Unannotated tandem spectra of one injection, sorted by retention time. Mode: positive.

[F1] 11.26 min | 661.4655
177.1130/13;
208.1264/7;
211.1215/6;
213.0469/5;
256.1305/6;
264.2700/6;
279.2200/6;
295.1928/7;
296.1863/5;
315.2232/6;
377.1913/4;
395.2031/6;
403.2783/4;
431.3239/4;
451.2151/5;
463.3474/5;
467.3615/5;
489.3128/4;
517.4186/5;
541.4268/5;
543.3964/5;
549.3347/17;
550.3733/4;
602.4540/4;
658.5276/5;
658.5653/7;
659.6157/4;
661.4670/100

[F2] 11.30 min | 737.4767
113.0952/2;
120.9902/1;
164.0063/2;
173.1278/2;
184.0704/18;
185.0726/4;
216.1365/1;
233.1239/1;
234.1481/2;
244.1346/2;
262.1403/2;
272.1302/2;
276.2813/1;
280.1529/3;
289.1274/2;
290.1365/8;
306.1256/2;
308.1494/33;
309.1544/4;
326.1557/5;
341.3055/1;
363.1871/1;
438.2905/1;
557.4988/1;
577.5062/1;
682.4955/1;
735.5714/2;
737.4749/100

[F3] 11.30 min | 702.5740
97.0941/3;
109.0959/5;
117.0669/4;
119.0788/5;
177.1134/4;
184.0704/100;
185.0778/5;
185.9785/3;
256.2633/4;
265.2689/3;
266.2788/5;
279.2680/6;
284.2877/8;
289.2179/3;
305.2838/4;
313.2773/5;
337.2724/20;
339.2809/6;
340.2868/5;
364.2568/5;
371.7587/3;
397.2579/3;
522.5267/33;
523.5275/4;
524.5333/5;
540.5410/8;
563.5474/5;
700.5457/6

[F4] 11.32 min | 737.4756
124.9947/2;
143.0081/1;
146.9799/2;
173.1256/1;
174.1326/2;
184.0702/26;
232.0719/1;
244.1315/5;
262.1398/2;
263.1532/1;
272.1279/1;
280.1536/2;
288.1223/2;
290.1369/5;
306.1338/4;
308.1096/1;
308.1469/33;
309.1517/5;
326.1573/2;
436.2953/1;
438.2854/2;
496.4073/1;
599.5038/2;
608.4388/1;
734.5615/2;
735.4971/1;
735.5843/2;
737.4761/100

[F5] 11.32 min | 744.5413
184.0698/61;
185.0762/4;
208.1366/2;
253.1108/3;
280.1503/2;
290.1378/3;
305.1789/3;
306.1311/2;
308.1491/14;
309.1490/4;
324.1418/2;
379.3179/2;
385.2822/2;
419.2368/2;
572.3900/5;
603.5344/8;
604.5328/4;
605.5546/2;
606.5516/3;
630.3939/2;
632.4118/6;
634.4185/3;
682.5017/3;
684.5193/10;
685.5145/3;
741.5139/3;
742.5255/10;
744.5380/100

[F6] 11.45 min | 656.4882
121.0613/12;
151.0705/13;
152.1467/9;
163.0778/9;
169.1045/9;
191.1202/14;
192.1383/17;
193.1366/10;
218.1155/10;
225.0706/14;
264.1230/89;
265.1237/11;
267.0761/9;
282.1334/34;
283.1375/15;
327.2237/10;
334.2366/11;
380.3234/18;
389.2848/10;
414.2128/13;
432.2393/12;
434.2601/20;
435.2465/14;
544.3572/56;
545.3685/18;
546.3787/44;
558.3782/9;
656.4926/100

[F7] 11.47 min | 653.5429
164.0714/3;
168.1003/4;
190.1205/5;
192.1344/11;
209.0867/4;
218.1160/4;
220.0918/13;
225.0759/8;
234.1062/4;
236.1206/11;
238.1123/6;
262.1042/41;
263.1145/5;
264.1214/100;
265.1237/10;
280.1162/23;
281.1161/8;
282.1329/14;
283.2623/5;
349.2131/4;
383.1357/3;
392.2359/3;
394.2643/6;
416.2361/5;
432.2310/6;
433.2389/5;
544.3620/17;
545.3583/6

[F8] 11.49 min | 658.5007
135.0756/2;
192.1382/1;
225.0730/10;
227.0881/9;
228.0939/2;
261.2086/1;
264.1322/2;
279.1563/2;
283.1274/1;
310.2099/1;
320.1006/2;
388.2452/2;
393.2798/1;
416.2381/2;
432.2376/11;
433.2381/1;
434.2514/3;
466.3180/1;
500.3640/1;
544.3607/18;
545.3684/7;
546.3750/23;
547.3793/11;
549.3410/3;
655.4959/1;
656.4854/46;
656.5657/2;
658.5011/100

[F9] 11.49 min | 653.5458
133.0623/5;
137.1292/4;
150.0876/7;
163.1083/11;
168.1031/4;
175.0803/4;
190.1170/14;
192.1333/15;
193.0835/4;
207.0597/4;
208.1345/6;
216.0997/8;
218.1146/4;
220.0910/19;
221.0956/5;
225.0798/7;
236.1307/13;
238.1037/8;
262.1045/47;
263.1082/14;
264.1212/100;
265.1258/10;
280.1150/22;
281.1114/6;
282.1324/29;
282.2706/4;
544.3594/30;
545.3757/4

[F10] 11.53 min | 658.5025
165.0560/1;
189.0515/1;
209.0717/1;
210.0742/1;
225.0761/1;
227.0905/2;
264.1234/1;
265.1293/2;
266.1336/1;
267.0844/1;
269.1947/1;
322.1277/2;
356.2224/1;
381.3155/1;
416.2314/1;
432.2334/4;
432.2735/1;
434.2521/5;
435.2596/2;
544.3535/2;
546.3782/21;
546.4529/1;
547.3783/5;
547.4296/2;
548.3975/1;
549.3784/1;
656.4808/3;
658.5027/100

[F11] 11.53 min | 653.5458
164.1111/2;
168.0981/6;
190.1199/9;
192.1358/15;
193.1438/3;
218.1145/6;
227.1979/3;
236.1240/7;
237.1304/4;
249.1851/2;
262.1108/4;
263.1105/7;
264.1221/100;
264.1621/2;
265.1261/19;
267.1367/2;
282.1325/22;
283.1352/4;
288.2217/2;
380.3217/2;
544.3637/7;
546.3886/2

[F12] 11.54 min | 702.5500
95.0838/6;
111.0743/6;
121.1001/8;
125.1650/6;
127.1250/6;
158.0836/6;
184.0703/100;
186.0836/6;
237.1052/11;
244.2061/6;
266.2840/9;
276.2031/5;
279.2637/9;
291.2315/6;
309.2027/5;
313.2622/7;
323.1371/6;
337.2365/5;
337.2711/16;
339.2955/29;
340.2962/16;
370.2504/5;
497.3871/5;
505.3397/5;
507.3184/5;
515.3747/5;
699.5325/7;
702.5525/10

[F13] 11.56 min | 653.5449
107.0445/6;
150.0884/5;
163.1039/4;
168.0957/3;
190.1163/7;
191.1188/3;
192.1348/21;
193.1389/4;
209.1207/2;
218.1158/2;
219.1201/3;
227.1972/2;
228.2020/3;
236.1301/5;
238.1404/5;
254.1448/2;
262.1057/2;
264.1216/100;
265.1195/7;
266.1252/4;
282.1309/38;
283.1384/2;
325.2875/2;
544.3565/3;
546.3842/4

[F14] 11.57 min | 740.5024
184.0713/100;
184.1008/17;
186.0756/19;
253.1107/16;
255.1235/19;
260.1252/29;
270.1191/15;
306.1331/46;
307.1251/20;
308.1495/21;
309.1392/18;
326.1595/16;
354.3244/19;
391.2834/17;
396.2452/14;
396.3133/17;
570.3935/17;
577.5219/21;
599.4888/18;
603.4863/15;
603.5380/20;
603.5787/21;
630.4063/29;
682.5137/27;
683.4496/16;
683.5952/15;
697.4677/20;
740.5009/60

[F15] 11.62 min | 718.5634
123.1127/7;
124.9944/10;
149.1281/8;
173.1484/6;
184.0712/100;
282.2747/6;
283.2599/7;
305.1418/5;
313.2740/5;
339.2884/9;
346.0988/5;
395.2757/7;
454.2959/5;
515.4428/7;
518.3217/5;
560.8601/7;
562.4326/6;
563.2413/9;
577.5198/45;
578.5160/16;
607.8784/10;
649.5715/7;
664.4808/10;
679.4745/10;
689.4529/5

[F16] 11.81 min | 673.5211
107.0038/5;
140.0372/4;
155.0658/5;
177.0847/100;
178.0880/8;
184.0690/10;
193.1161/22;
194.1181/8;
235.1583/4;
265.1782/21;
282.1018/5;
286.2206/6;
337.2298/36;
338.2296/11;
341.1594/4;
353.2621/7;
354.2686/5;
359.0818/4;
363.1700/4;
410.3143/6;
425.3262/15;
426.3341/11;
497.3813/12;
574.5155/4;
578.5261/5;
670.4990/4;
671.4843/4

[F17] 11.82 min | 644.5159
122.0864/4;
141.0839/4;
145.0970/5;
177.0862/90;
178.0896/7;
191.0257/3;
193.1164/36;
194.1178/3;
212.0552/3;
263.1609/3;
265.1833/5;
301.1216/4;
321.1929/3;
337.2323/100;
338.2361/18;
353.2624/17;
373.9276/3;
409.2924/4;
410.2884/3;
497.3784/38;
498.3814/13;
578.5092/3;
583.4653/3;
641.5226/3

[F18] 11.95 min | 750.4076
107.0770/2;
117.0863/2;
120.9613/3;
145.9992/2;
164.0039/10;
184.0701/44;
184.1390/3;
185.0771/5;
186.0843/3;
239.0480/3;
291.2906/2;
307.3009/2;
318.2947/2;
363.2905/2;
389.3040/6;
477.3334/2;
605.5444/3;
606.5635/5;
693.3711/2;
694.3600/3;
709.3824/100;
709.5292/5;
710.3830/36;
711.3784/43;
712.3815/13;
746.6218/3;
747.5950/2;
748.5076/3

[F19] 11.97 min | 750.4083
164.0045/6;
184.0698/48;
185.0745/5;
221.1180/2;
389.3029/7;
427.2560/2;
487.4552/2;
494.3681/2;
589.5475/2;
705.4775/2;
707.5018/2;
709.3785/100;
709.5028/6;
709.6443/2;
710.2815/2;
710.3845/29;
710.5217/4;
711.3811/56;
712.3839/15;
713.3851/3

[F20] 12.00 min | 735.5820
161.1327/3;
184.0704/100;
184.1156/5;
186.0795/4;
195.0831/5;
234.1142/5;
239.1264/5;
259.1217/4;
265.1144/4;
273.1375/3;
275.1227/4;
279.1333/12;
333.1968/3;
339.2865/3;
364.2622/4;
370.2668/5;
381.1985/5;
391.2564/15;
392.2596/5;
409.2789/4;
521.4138/8;
522.4224/4;
559.3283/3;
578.4642/4;
592.5765/5;
651.5168/9;
733.5189/7;
735.5759/20

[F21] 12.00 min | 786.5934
122.1035/2;
146.9785/2;
175.1582/2;
184.0700/100;
185.0681/5;
279.1125/2;
373.2055/3;
425.2090/2;
448.4754/3;
598.5186/2;
601.5143/2;
606.6107/2;
647.5023/2;
723.4949/6;
724.4548/3;
725.5078/3;
729.4772/2;
766.4893/3;
782.5684/9;
783.5601/9;
784.5822/7;
786.5983/11

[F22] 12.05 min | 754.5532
146.9807/17;
164.0094/7;
184.0722/100;
185.0764/14;
340.2865/10;
389.3169/23;
390.3101/12;
391.2636/9;
392.2917/10;
425.2279/9;
433.2294/8;
441.2461/13;
573.4861/15;
611.5348/15;
645.4427/11;
695.4670/8;
697.4769/11;
698.4725/10;
709.3815/26;
709.5153/9;
710.3831/60;
710.5284/11;
711.3836/92;
712.3835/48;
713.3860/10;
750.5750/9;
751.5699/12;
752.5752/11

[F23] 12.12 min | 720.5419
117.0836/8;
121.0976/7;
124.0888/9;
164.0080/10;
184.0426/6;
184.0708/100;
207.0968/10;
223.1540/8;
223.2156/8;
234.1463/6;
253.1360/6;
279.2688/8;
306.1363/7;
309.2725/6;
313.1927/8;
322.1638/6;
350.2271/8;
399.1916/7;
432.3662/7;
452.2975/7;
564.4248/12;
577.5104/17;
578.5182/12;
583.3939/8;
664.4792/13;
666.6870/11;
717.4958/7;
720.5380/49

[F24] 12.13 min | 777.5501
101.0687/9;
146.9790/67;
155.0567/9;
164.0069/14;
180.1528/10;
184.0703/66;
185.0721/26;
197.0730/11;
203.2020/11;
221.0912/9;
261.2848/10;
265.2502/16;
285.0968/28;
339.2793/13;
389.3034/19;
390.2787/17;
400.1927/9;
427.2652/9;
575.4991/28;
576.4984/15;
597.4742/37;
598.4895/23;
717.5272/21;
721.4991/30;
733.5054/15;
774.5458/17;
775.5337/46;
777.5493/100

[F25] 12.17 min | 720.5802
86.0946/8;
97.0986/7;
149.0906/8;
181.0399/7;
184.0712/100;
185.0717/10;
214.2611/10;
221.1072/9;
235.1527/8;
239.2328/6;
249.1315/6;
265.2566/6;
282.2779/8;
320.1448/8;
386.2478/5;
496.2944/10;
522.3150/5;
577.5179/30;
578.5179/15;
579.5175/5;
590.5443/7;
608.4116/11;
609.4222/7;
623.5000/6;
643.5475/7;
679.4528/9;
680.4756/6;
718.4279/6

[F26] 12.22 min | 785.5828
136.1184/3;
146.9761/6;
165.1221/3;
184.0704/100;
185.0795/4;
233.1237/4;
307.2936/2;
332.1883/2;
363.3215/2;
446.3553/2;
497.3709/3;
577.5175/2;
599.5020/4;
600.4963/3;
601.5109/2;
602.5106/2;
631.1015/2;
718.0409/2;
722.4753/4;
723.4706/4;
724.4921/4;
781.1895/2;
782.5559/12;
783.1428/3;
783.5189/8;
783.5870/5;
783.6759/2;
785.5808/4

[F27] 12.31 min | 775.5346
83.1159/8;
139.1076/7;
143.0054/7;
164.0033/23;
184.0699/100;
185.0739/13;
186.0755/7;
221.0770/19;
249.0719/7;
265.1071/7;
267.0806/8;
279.2856/9;
285.0901/8;
300.0662/7;
355.0620/8;
406.2510/7;
489.3575/8;
543.0265/7;
611.5335/9;
613.5648/9;
633.5847/7;
721.4661/7;
731.4908/15;
733.5121/8;
772.5264/8;
772.6144/22;
773.5143/17;
775.5288/24

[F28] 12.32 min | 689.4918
127.0414/9;
145.1089/5;
173.1270/8;
179.0580/6;
181.0751/5;
183.0597/6;
184.0701/10;
227.1215/8;
239.1216/8;
241.0628/11;
282.2725/6;
296.1154/6;
306.1654/5;
323.1404/5;
343.1782/5;
397.3449/7;
425.2071/5;
466.2492/8;
561.3150/7;
577.3743/34;
579.4044/7;
629.5465/5;
636.4432/5;
686.4163/8;
686.6043/5;
689.4902/100

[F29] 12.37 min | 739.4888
120.9675/6;
123.1207/6;
163.9991/9;
184.0735/15;
337.2733/7;
343.2383/6;
488.3328/7;
551.4999/6;
659.5146/5;
681.4680/6;
697.4765/12;
699.4144/6;
711.7060/6;
737.5328/7;
739.4911/100

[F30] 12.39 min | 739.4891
100.9809/5;
120.9683/3;
147.0070/4;
155.1780/4;
164.0036/4;
176.1589/4;
177.0507/3;
184.0690/15;
186.0767/4;
211.0907/4;
256.2116/3;
293.2771/3;
313.2648/3;
375.2541/3;
379.2398/5;
459.2023/3;
537.5337/3;
552.2499/3;
577.5009/4;
578.5601/3;
599.5174/4;
600.4943/3;
603.5379/3;
659.5264/3;
683.4930/4;
697.4648/4;
736.5690/7;
739.4905/100

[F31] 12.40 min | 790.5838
113.0835/3;
165.0486/4;
184.0708/100;
185.0760/9;
250.1404/7;
277.2124/3;
308.3081/4;
339.2923/5;
348.1739/3;
371.2311/5;
394.1947/9;
402.1867/5;
430.3521/3;
435.2771/4;
589.5811/4;
603.5238/4;
607.5961/4;
651.5196/4;
678.4489/7;
679.4766/4;
735.5169/15;
745.5358/5;
786.5950/8;
787.6015/10;
788.5308/11;
788.5954/7;
788.7032/3;
788.8765/3

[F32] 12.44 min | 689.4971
86.0896/5;
99.1106/4;
101.0666/5;
141.0512/3;
151.0732/7;
180.1737/4;
194.0816/4;
195.0574/5;
213.0748/4;
214.0734/3;
217.0179/4;
239.0564/3;
241.0681/16;
244.0727/3;
256.1180/4;
317.1535/3;
319.2140/3;
322.3139/3;
341.2007/3;
353.1671/5;
466.2646/5;
503.2905/3;
577.3780/16;
579.3824/18;
627.5245/3;
633.4800/4;
687.5601/3;
689.4976/100

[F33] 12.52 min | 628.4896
111.0748/4;
197.1107/5;
209.0698/4;
219.1339/4;
230.0842/5;
249.1474/5;
267.1933/7;
291.1402/4;
321.1782/4;
355.1680/4;
363.3189/4;
373.1452/6;
422.2805/4;
469.2337/8;
477.2290/5;
560.5037/100;
561.5034/51;
561.5822/5;
562.5036/20;
562.5713/5;
625.3493/4

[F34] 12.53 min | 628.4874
87.0711/4;
167.0560/6;
197.1126/5;
230.0753/3;
235.0876/4;
237.1124/4;
264.2694/7;
302.0576/4;
309.1673/4;
321.1161/3;
325.1587/4;
334.3374/5;
356.0597/4;
371.0936/3;
376.3897/3;
386.1917/6;
459.3466/4;
511.2648/3;
560.4999/100;
561.5035/42;
562.5044/19

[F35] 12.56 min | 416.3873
133.0217/8;
150.0885/13;
151.0985/10;
157.0943/6;
168.0956/7;
181.0783/5;
187.1513/6;
237.0109/8;
325.2696/6;
371.2314/7;
400.2967/5;
416.3881/100

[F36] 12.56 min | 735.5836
143.0093/10;
175.1454/7;
184.0709/100;
185.0752/7;
215.1009/6;
253.0979/5;
257.1265/10;
279.1380/7;
291.2092/7;
294.3149/5;
298.1441/6;
320.1175/5;
341.2940/7;
349.2935/11;
351.2162/10;
381.2074/9;
391.2597/44;
392.2645/6;
409.2677/20;
476.3750/11;
521.3911/15;
522.4114/17;
591.5510/7;
592.5609/10;
651.5244/9;
693.4534/9;
735.5887/15

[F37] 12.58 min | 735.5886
86.0905/8;
150.0520/8;
184.0730/100;
184.1641/7;
185.0768/12;
206.1191/9;
219.1349/6;
236.1284/8;
257.2280/6;
279.1320/20;
279.2813/7;
297.1322/9;
381.2838/12;
391.2594/67;
392.2483/6;
392.2792/14;
409.2670/39;
410.2776/7;
411.2674/7;
493.4022/6;
499.3611/8;
521.3880/54;
522.3945/19;
539.3904/7;
651.5485/11;
652.5453/14;
668.5403/6;
733.6144/6

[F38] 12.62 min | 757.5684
86.0895/2;
95.0778/3;
117.0854/2;
123.1194/3;
125.9971/3;
184.0710/100;
184.1060/4;
185.0699/4;
239.2376/2;
327.1270/3;
389.2946/2;
432.2557/3;
557.4074/2;
561.4609/2;
599.4623/2;
639.5094/3;
645.4645/2;
646.4617/3;
657.6045/2;
670.6124/2;
673.5270/4;
691.5114/2;
753.5396/2;
755.3513/3;
757.5693/72

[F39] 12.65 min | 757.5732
184.0704/100;
259.2440/3;
309.2431/2;
337.2773/3;
546.6951/2;
551.5069/2;
573.4848/3;
645.4484/4;
755.5649/3;
757.5741/37

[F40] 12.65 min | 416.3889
81.0630/5;
109.0621/9;
122.0977/8;
137.1130/12;
150.0885/33;
151.0959/11;
201.0173/6;
255.1525/8;
293.1401/6;
361.2329/5;
416.3867/100

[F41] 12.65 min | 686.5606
123.0349/9;
151.0730/19;
169.0500/21;
169.0815/9;
180.0756/11;
181.0849/11;
195.0617/24;
195.1674/9;
196.0649/13;
197.0769/48;
211.0559/13;
216.0246/11;
221.0438/33;
223.0565/22;
239.0522/63;
241.0685/100;
242.0881/14;
258.0699/9;
295.1240/14;
298.1269/16;
298.1541/10;
349.1710/10;
419.2731/9;
561.5429/10;
577.3712/38;
589.5424/10;
683.5479/21;
684.4092/13

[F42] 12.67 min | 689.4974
123.0713/2;
151.0688/6;
165.0832/3;
170.0458/5;
197.0755/3;
240.0661/2;
241.0725/14;
242.0757/3;
297.1232/2;
315.1393/6;
353.1195/3;
401.1292/2;
433.2924/4;
465.2462/4;
466.2492/3;
468.2893/3;
577.3026/3;
577.3739/33;
578.3822/15;
579.3823/11;
580.3887/5;
640.4048/3;
687.4921/2;
689.4944/100

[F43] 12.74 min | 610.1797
156.0674/4;
167.0511/16;
207.0301/4;
221.0864/8;
239.0908/50;
240.0874/6;
267.0000/8;
268.9882/7;
281.0514/12;
285.0085/33;
286.0113/7;
287.0202/5;
297.1234/4;
299.0594/33;
300.0571/10;
301.0596/4;
303.0245/7;
326.9607/4;
344.9912/4;
355.0679/100;
356.0659/23;
357.0648/16;
373.0751/7;
400.9836/14;
415.0353/8;
417.0277/4;
418.9911/9;
490.0486/4

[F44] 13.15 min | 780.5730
104.1038/7;
107.0821/8;
121.0962/16;
124.9931/9;
146.9795/42;
164.0060/16;
184.0696/100;
307.3039/10;
337.2736/15;
339.2954/10;
361.2710/28;
387.2882/10;
389.3063/43;
390.3039/30;
391.3145/11;
480.3414/7;
577.5236/14;
578.5159/7;
597.4896/20;
599.4877/12;
637.5278/7;
639.5762/7;
721.4739/37;
722.4868/13;
723.4882/17;
724.5272/8;
725.5043/7;
778.5624/14

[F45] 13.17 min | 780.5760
118.1192/8;
119.0802/7;
146.9785/29;
163.1449/8;
164.0072/18;
184.0697/100;
337.2709/21;
361.2708/22;
363.2879/8;
387.2914/12;
389.3065/63;
390.3108/26;
392.2919/26;
446.3414/12;
575.5029/10;
576.4931/10;
577.5160/10;
578.5294/9;
597.4803/25;
598.4849/16;
599.5070/24;
601.5131/13;
639.5704/8;
641.5826/11;
721.4871/18;
722.4777/10;
723.4915/27;
725.5001/10

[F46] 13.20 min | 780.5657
146.9778/46;
184.0698/100;
263.2291/8;
337.2658/10;
339.2881/7;
361.2778/18;
362.2806/7;
363.2805/6;
387.2885/7;
389.3083/58;
390.3145/12;
392.2921/8;
418.3021/7;
446.3479/8;
480.3338/7;
575.4954/7;
576.5052/12;
577.5133/9;
578.5422/7;
597.4818/19;
598.4855/13;
599.4998/22;
637.5407/11;
641.5826/11;
721.4802/34;
722.4789/13;
723.4890/13;
778.5600/7

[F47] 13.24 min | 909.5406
124.0837/26;
146.9978/4;
184.0706/35;
185.0735/5;
206.1336/6;
226.9465/4;
247.1605/11;
283.0170/100;
286.9880/30;
304.9933/7;
341.2976/12;
430.9151/6;
623.3264/6;
627.5389/15;
628.5356/18;
628.7037/5;
629.5481/11;
630.5659/7;
631.5554/9;
649.5079/13;
650.5121/8;
651.5447/5;
772.5319/6;
774.5309/4;
906.5196/7;
906.7482/6;
907.5339/26;
909.5478/58

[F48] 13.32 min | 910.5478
184.0698/78;
210.9042/7;
279.8770/9;
283.0193/100;
284.0210/18;
286.9938/12;
342.3107/8;
428.7485/8;
457.2066/8;
478.9726/7;
510.0919/10;
510.2567/8;
552.2999/8;
566.8281/7;
580.2230/8;
627.5395/15;
629.5448/22;
630.5483/19;
631.3729/10;
631.5643/17;
649.5172/20;
650.5152/8;
653.5421/10;
762.9277/9;
784.5480/9;
830.4928/9;
907.5382/9;
910.5357/20

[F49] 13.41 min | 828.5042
151.1712/9;
168.0657/10;
184.0713/100;
216.1423/8;
231.0251/8;
339.2888/8;
356.2214/9;
428.0785/8;
445.8157/8;
460.2359/8;
475.2089/11;
476.2162/11;
477.2266/25;
529.2745/11;
547.2559/9;
556.1872/9;
577.5070/8;
605.5480/20;
625.7726/9;
649.5152/8;
665.6927/10;
713.6007/11;
739.4557/15;
741.4692/47;
742.4763/26;
743.5124/9;
762.4374/9;
800.0105/8

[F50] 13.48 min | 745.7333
84.0514/8;
86.0897/13;
184.0708/100;
185.1253/8;
203.1058/10;
221.1183/8;
238.1153/11;
283.1402/8;
391.2232/8;
475.7680/8;
581.1326/8;
586.5217/11;
603.5383/33;
604.5348/18;
605.5513/64;
606.5625/29;
607.5786/8;
644.9631/8;
653.3765/10;
719.5418/8;
719.7174/17;
719.8883/13;
720.0580/13;
721.0399/10;
731.8994/10;
732.8986/15;
733.4084/10;
743.2322/17

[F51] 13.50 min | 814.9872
168.0610/8;
184.0714/100;
204.0876/7;
207.9912/15;
217.1405/8;
293.1060/7;
366.1443/9;
605.5511/12;
608.5284/9;
627.5358/33;
628.5466/19;
629.5446/37;
630.5547/14;
630.6138/7;
631.5582/21;
632.5674/17;
633.3989/7;
633.6086/6;
636.3258/7;
668.3113/7;
689.0197/9;
707.9596/7;
725.4816/7;
803.4708/7;
804.7084/7;
811.4250/7;
811.6487/10;
812.6819/12

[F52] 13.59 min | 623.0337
110.0681/10;
129.0978/10;
162.9661/9;
188.0036/10;
189.0659/8;
223.9286/9;
235.1152/12;
285.9486/16;
287.9455/8;
315.8507/9;
331.9455/14;
332.9371/16;
371.9660/9;
393.9815/10;
400.3462/12;
402.1477/10;
450.2355/8;
456.0106/10;
463.8215/8;
475.9888/23;
477.9860/55;
482.3221/8;
511.8673/11;
534.2885/9;
540.0058/66;
541.0223/9;
558.0226/40;
623.0341/100

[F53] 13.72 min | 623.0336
84.0373/8;
110.0845/8;
120.0539/9;
136.0736/8;
167.9960/8;
204.9706/10;
205.9804/9;
285.9485/12;
289.9370/11;
331.9500/15;
351.9554/21;
367.8907/10;
413.9781/13;
414.9539/11;
415.9735/13;
416.9782/8;
455.9915/11;
457.0058/8;
475.9934/21;
476.9959/9;
477.9907/39;
540.0040/100;
540.0809/10;
541.0063/22;
542.6790/9;
558.0195/24;
602.0200/16;
623.0347/67

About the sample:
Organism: Homo sapiens
Instrument: maXis
Study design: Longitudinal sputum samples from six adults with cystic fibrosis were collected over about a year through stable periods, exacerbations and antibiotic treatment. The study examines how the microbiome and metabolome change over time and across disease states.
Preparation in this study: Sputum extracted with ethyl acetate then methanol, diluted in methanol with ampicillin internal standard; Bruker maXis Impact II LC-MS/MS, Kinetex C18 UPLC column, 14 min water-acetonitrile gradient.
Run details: material: sputum; method: Bruker maXis Impact II, C18 reversed-phase LC-MS/MS; clinical group: cystic fibrosis; extract: ethyl acetate and methanol
Dataset: Longitudinal CF Sputum Samples
